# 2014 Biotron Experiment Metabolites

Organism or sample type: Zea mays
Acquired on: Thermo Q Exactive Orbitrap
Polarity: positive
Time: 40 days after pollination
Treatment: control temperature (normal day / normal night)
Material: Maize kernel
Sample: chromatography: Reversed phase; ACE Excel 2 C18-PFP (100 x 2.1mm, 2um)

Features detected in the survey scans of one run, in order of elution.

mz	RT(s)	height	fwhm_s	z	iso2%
112.5202	915	8.0e4	8	-	-
349.2007	916	7.3e4	5	1	-
355.2840	917	5.6e5	5	1	4
132.0353	917	8.6e4	2	-	-
391.2511	917	2.4e5	10	-	-
413.2327	917	1.9e5	10	1	-
263.2373	918	1.8e5	21	1	-
83.0526	918	1.2e5	2	-	-
89.5072	918	4.5e5	1	-	-
340.2843	918	9.2e4	5	1	-
338.2773	919	1.4e5	27	1	-
285.2789	919	8.4e4	6	-	-
565.4272	921	1.1e5	124	-	-
594.5186	921	1.0e5	21	-	-
443.2408	921	9.2e4	5	1	-
224.2093	922	9.0e4	5	-	-
313.2738	923	5.9e5	27	-	-
223.2058	923	4.8e5	5	-	-
939.6008	923	4.8e5	23	-	-
784.5872	923	4.7e5	156	-	-
935.6509	923	1.6e5	23	-	-
280.2638	923	9.4e5	21	-	-
89.5072	923	4.9e5	5	-	-
110.5222	923	4.9e5	1	-	-
486.2739	923	7.8e4	7	-	-
132.0354	923	8.6e4	3	-	-
281.2667	924	1.8e5	20	1	-
314.2767	924	1.3e5	25	-	-
90.5073	924	8.0e4	3	-	-
941.6103	925	9.7e4	20	-	-
337.2735	925	6.0e5	28	-	-
89.5072	925	5.4e5	2	-	-
407.2798	925	1.0e5	4	1	-
429.2612	925	1.0e5	5	1	-
131.5339	925	8.2e5	461	-	-
83.0814	925	1.7e5	2	-	-
132.0354	925	8.7e4	2	-	-
593.5133	926	2.3e5	23	-	-
83.0453	926	7.6e4	2	-	-
89.5072	926	5.1e5	1	-	-
83.0408	926	1.7e5	4	-	-
90.5072	926	9.8e4	3	-	-
132.0353	926	8.8e4	2	-	-
83.0528	927	1.8e5	3	-	-
101.0604	927	8.1e4	4	-	-
934.6472	927	3.0e5	24	-	-
355.2838	927	2.1e5	6	-	-
83.0810	927	1.8e5	3	-	-
497.3268	927	1.8e5	17	-	-
940.6042	928	2.6e5	24	-	-
89.5072	929	4.6e5	3	-	-
475.3450	929	1.8e5	18	-	-
132.0354	929	8.9e4	4	-	-
481.3332	929	1.2e5	38	-	-
83.0431	930	1.1e5	2	-	-
110.5221	930	5.6e5	8	-	-
83.0413	930	1.9e5	3	-	-
101.0605	931	9.0e4	3	-	-
90.5073	932	9.8e4	3	-	-
110.5221	933	5.6e5	3	-	-
89.5073	933	4.5e5	3	-	-
274.1593	934	1.1e5	4	1	-
83.0773	934	8.0e4	10	-	-
90.5073	934	8.9e4	2	-	-
459.3511	935	1.4e5	35	-	-
89.5072	936	5.0e5	9	-	-
569.4345	936	1.0e5	15	-	-
352.3205	936	2.0e5	7	1	-
543.4441	937	8.0e4	104	-	-
374.3024	937	1.3e5	8	-	-
90.5073	937	9.9e4	3	-	-
333.1506	937	9.6e4	4	-	-
279.2319	938	6.0e5	5	1	-
132.0354	938	9.0e4	10	-	-
102.0343	939	6.5e5	5	-	-
339.2891	939	8.9e4	29	1	-
966.6201	940	7.9e4	21	-	-
601.5202	940	7.6e4	26	1	-
90.5073	940	9.4e4	5	-	-
619.5291	941	1.4e5	27	1	-
965.6160	941	1.2e5	25	-	-
83.0809	941	1.8e5	4	-	-
407.1826	941	9.0e4	12	-	-
102.0343	943	7.2e5	3	-	-
110.5222	944	5.4e5	12	-	-
83.0408	944	1.7e5	4	-	-
459.2452	944	7.3e4	46	-	-
101.0606	945	7.0e4	2	-	-
89.5072	945	4.6e5	2	-	-
960.6616	945	8.9e4	25	1	-
102.0344	946	6.3e5	2	-	-
101.0606	947	7.7e4	2	-	-
102.0344	948	6.6e5	9	-	-
185.0923	949	2.2e5	208	-	-
83.0807	949	1.6e5	4	-	-
101.0827	949	7.3e4	2	-	-
98.5127	950	5.2e5	54	-	-
89.5073	951	4.3e5	7	-	-
101.0605	951	9.0e4	2	-	-
90.5074	951	8.9e4	10	-	-
